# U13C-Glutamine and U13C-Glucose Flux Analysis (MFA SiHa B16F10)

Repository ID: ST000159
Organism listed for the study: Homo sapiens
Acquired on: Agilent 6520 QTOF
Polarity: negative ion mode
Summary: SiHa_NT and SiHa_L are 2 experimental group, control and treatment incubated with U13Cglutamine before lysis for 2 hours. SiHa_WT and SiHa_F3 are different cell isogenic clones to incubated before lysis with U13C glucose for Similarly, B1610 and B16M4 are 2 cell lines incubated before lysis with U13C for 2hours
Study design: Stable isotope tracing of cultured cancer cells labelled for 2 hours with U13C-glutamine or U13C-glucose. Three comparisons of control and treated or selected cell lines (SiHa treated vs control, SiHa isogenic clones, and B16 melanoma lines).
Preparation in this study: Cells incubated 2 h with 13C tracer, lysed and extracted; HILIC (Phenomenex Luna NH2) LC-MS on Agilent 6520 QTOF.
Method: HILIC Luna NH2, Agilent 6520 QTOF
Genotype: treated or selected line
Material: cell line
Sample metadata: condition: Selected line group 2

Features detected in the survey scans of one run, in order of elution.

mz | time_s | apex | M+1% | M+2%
466.949 | 763 | 1.5e3 | - | -
353.947 | 763 | 1.3e3 | - | -
94.981 | 764 | 2.2e3 | - | -
594.820 | 764 | 1.7e3 | - | -
383.052 | 764 | 1.2e3 | - | -
596.873 | 765 | 1.4e3 | - | -
288.084 | 765 | 1.2e3 | - | -
498.898 | 766 | 1.7e3 | - | -
652.854 | 766 | 1.6e3 | - | -
534.817 | 766 | 1.6e3 | - | -
224.019 | 766 | 1.3e3 | - | -
622.892 | 767 | 2.0e3 | - | -
446.963 | 767 | 1.6e3 | - | -
676.833 | 767 | 1.4e3 | - | -
762.956 | 767 | 1.4e3 | - | -
598.857 | 767 | 1.4e3 | - | -
514.876 | 767 | 1.3e3 | - | -
540.908 | 768 | 2.8e3 | - | -
574.899 | 768 | 2.0e3 | - | -
594.831 | 768 | 1.8e3 | - | -
570.870 | 769 | 1.5e3 | - | -
330.990 | 771 | 1.2e3 | - | -
304.936 | 772 | 2.0e3 | - | -
490.915 | 772 | 1.4e3 | - | -
331.267 | 772 | 1.1e3 | - | -
422.994 | 774 | 1.9e3 | - | -
538.834 | 774 | 1.1e3 | - | -
136.937 | 775 | 2.4e3 | - | -
174.956 | 775 | 1.6e3 | - | -
302.950 | 776 | 1.9e3 | - | -
492.895 | 776 | 1.7e3 | - | -
178.981 | 776 | 1.3e3 | - | -
674.847 | 776 | 1.2e3 | - | -
486.884 | 776 | 1.2e3 | - | -
458.908 | 777 | 3.5e3 | - | -
232.926 | 777 | 3.4e3 | - | -
283.264 | 777 | 1.5e3 | - | -
262.939 | 777 | 1.2e3 | - | -
516.857 | 778 | 1.7e3 | - | -
592.844 | 778 | 1.2e3 | - | -
594.812 | 779 | 2.1e3 | - | -
238.958 | 779 | 1.8e3 | - | -
546.834 | 779 | 1.8e3 | - | -
568.870 | 779 | 1.3e3 | - | -
289.063 | 779 | 1.1e3 | - | -
612.801 | 780 | 3.1e3 | - | -
177.984 | 780 | 1.8e3 | - | -
440.941 | 780 | 1.8e3 | - | -
464.902 | 780 | 1.4e3 | - | -
556.803 | 780 | 1.3e3 | - | -
206.967 | 780 | 1.3e3 | - | -
512.836 | 781 | 1.6e3 | - | -
640.784 | 781 | 1.2e3 | - | -
510.849 | 781 | 1.2e3 | - | -
538.842 | 782 | 1.2e3 | - | -
416.898 | 783 | 2.5e3 | - | -
180.953 | 783 | 1.7e3 | - | -
930.689 | 784 | 2.7e3 | - | -
456.836 | 784 | 2.0e3 | - | -
534.813 | 784 | 2.0e3 | 28 | -
512.832 | 784 | 1.8e3 | - | -
556.796 | 784 | 1.5e3 | - | -
410.895 | 784 | 1.4e3 | - | -
824.725 | 785 | 3.6e3 | - | -
482.871 | 785 | 1.6e3 | - | -
222.931 | 785 | 1.6e3 | - | -
428.851 | 785 | 1.4e3 | - | -
347.883 | 785 | 1.2e3 | - | -
450.832 | 786 | 1.1e3 | - | -
333.058 | 787 | 2.5e3 | - | -
276.942 | 787 | 2.5e3 | - | -
157.123 | 787 | 1.6e3 | - | -
368.890 | 787 | 1.5e3 | - | -
201.024 | 787 | 1.1e3 | - | -
718.762 | 788 | 2.2e3 | - | -
540.823 | 788 | 2.1e3 | - | -
562.805 | 788 | 1.8e3 | - | -
193.053 | 788 | 1.3e3 | - | -
302.960 | 790 | 1.4e3 | - | -
386.852 | 790 | 1.2e3 | - | -
367.945 | 790 | 1.2e3 | - | -
341.985 | 791 | 1.2e3 | - | -
511.896 | 791 | 1.2e3 | - | -
895.761 | 791 | 1.1e3 | - | -
259.977 | 792 | 3.3e3 | - | -
254.960 | 792 | 2.5e3 | - | -
261.982 | 792 | 1.7e3 | - | -
577.870 | 792 | 1.2e3 | - | -
471.907 | 793 | 2.2e3 | 33 | -
405.933 | 793 | 1.8e3 | 42 | -
239.023 | 794 | 2.2e3 | - | -
299.968 | 794 | 2.0e3 | - | -
194.004 | 794 | 1.9e3 | - | -
238.022 | 794 | 1.6e3 | - | -
423.975 | 794 | 1.2e3 | - | -
158.025 | 794 | 1.2e3 | - | -
133.035 | 795 | 4.0e3 | - | -
155.014 | 795 | 2.3e3 | - | -
365.942 | 795 | 2.2e3 | - | -
332.031 | 795 | 1.6e3 | - | -
341.981 | 795 | 1.1e3 | - | -
157.021 | 796 | 3.8e3 | - | -
136.043 | 796 | 3.3e3 | - | -
488.931 | 796 | 1.5e3 | - | -
318.011 | 796 | 1.5e3 | - | -
319.011 | 796 | 1.1e3 | - | -
477.980 | 796 | 1.1e3 | - | -
156.019 | 797 | 3.7e3 | - | -
372.021 | 797 | 1.5e3 | - | -
349.040 | 797 | 1.4e3 | - | -
556.953 | 797 | 1.3e3 | 50 | -
325.052 | 797 | 1.3e3 | - | -
454.012 | 797 | 1.3e3 | - | -
388.026 | 797 | 1.2e3 | - | -
327.058 | 797 | 1.2e3 | - | -
490.959 | 797 | 1.2e3 | - | -
576.988 | 797 | 1.2e3 | - | -
197.014 | 797 | 1.1e3 | - | -
347.034 | 798 | 1.9e3 | - | -
230.056 | 798 | 1.6e3 | - | -
348.037 | 798 | 1.6e3 | - | -
255.044 | 798 | 1.3e3 | - | -
505.985 | 798 | 1.2e3 | - | -
463.962 | 798 | 1.2e3 | - | -
333.049 | 798 | 1.1e3 | - | -
254.043 | 799 | 2.0e3 | - | -
318.000 | 799 | 1.9e3 | - | -
301.061 | 799 | 1.7e3 | - | -
437.986 | 799 | 1.3e3 | - | -
323.047 | 799 | 1.1e3 | - | -
334.040 | 799 | 1.1e3 | - | -
253.040 | 800 | 3.1e3 | - | -
467.013 | 800 | 2.5e3 | - | -
423.964 | 800 | 1.7e3 | - | -
508.007 | 800 | 1.4e3 | - | -
304.074 | 800 | 1.4e3 | - | -
384.984 | 800 | 1.3e3 | - | -
461.956 | 800 | 1.3e3 | 48 | -
610.966 | 800 | 1.3e3 | - | -
231.058 | 800 | 1.2e3 | - | -
469.024 | 801 | 2.0e3 | - | -
383.970 | 801 | 2.0e3 | - | -
332.033 | 801 | 1.8e3 | - | -
365.065 | 801 | 1.8e3 | - | -
129.040 | 801 | 1.8e3 | - | -
573.985 | 801 | 1.7e3 | - | -
395.986 | 801 | 1.4e3 | - | -
362.055 | 802 | 3.0e3 | - | -
363.056 | 802 | 2.9e3 | - | -
382.970 | 802 | 2.7e3 | - | -
340.073 | 802 | 2.7e3 | - | -
319.093 | 802 | 2.7e3 | - | -
401.041 | 802 | 2.5e3 | - | -
131.045 | 802 | 2.5e3 | - | -
341.073 | 802 | 2.4e3 | - | -
278.004 | 802 | 2.4e3 | - | -
360.042 | 802 | 2.1e3 | - | -
320.097 | 802 | 1.8e3 | - | -
316.084 | 802 | 1.8e3 | - | -
468.020 | 802 | 1.8e3 | - | -
292.030 | 802 | 1.7e3 | - | -
209.023 | 802 | 1.5e3 | - | -
403.047 | 802 | 1.5e3 | - | -
230.053 | 802 | 1.5e3 | - | -
338.067 | 802 | 1.4e3 | - | -
343.082 | 802 | 1.4e3 | - | -
366.065 | 802 | 1.2e3 | - | -
678.941 | 802 | 1.2e3 | - | -
575.993 | 802 | 1.2e3 | - | -
510.014 | 802 | 1.1e3 | - | -
680.950 | 802 | 1.1e3 | - | -
290.021 | 803 | 3.2e3 | - | -
337.060 | 803 | 2.9e3 | - | -
364.064 | 803 | 2.8e3 | - | -
355.993 | 803 | 2.7e3 | 37 | -
315.080 | 803 | 2.7e3 | - | -
228.048 | 803 | 2.6e3 | - | -
133.040 | 803 | 2.5e3 | - | -
465.005 | 803 | 2.2e3 | 48 | -
342.078 | 803 | 1.9e3 | - | -
288.003 | 803 | 1.9e3 | - | -
399.033 | 803 | 1.9e3 | - | -
402.049 | 803 | 1.7e3 | - | -
358.004 | 803 | 1.6e3 | - | -
279.009 | 803 | 1.6e3 | - | -
307.979 | 803 | 1.4e3 | - | -
614.977 | 803 | 1.3e3 | - | -
676.939 | 803 | 1.2e3 | - | -
359.042 | 804 | 4.0e3 | - | -
277.002 | 804 | 3.7e3 | - | -
317.087 | 804 | 3.2e3 | - | -
285.996 | 804 | 3.2e3 | - | -
318.092 | 804 | 2.2e3 | - | -
211.030 | 804 | 2.1e3 | - | -
507.003 | 804 | 2.0e3 | - | -
489.934 | 804 | 1.8e3 | - | -
510.019 | 804 | 1.4e3 | - | -
384.973 | 804 | 1.4e3 | - | -
470.027 | 804 | 1.3e3 | - | -
318.998 | 804 | 1.3e3 | - | -
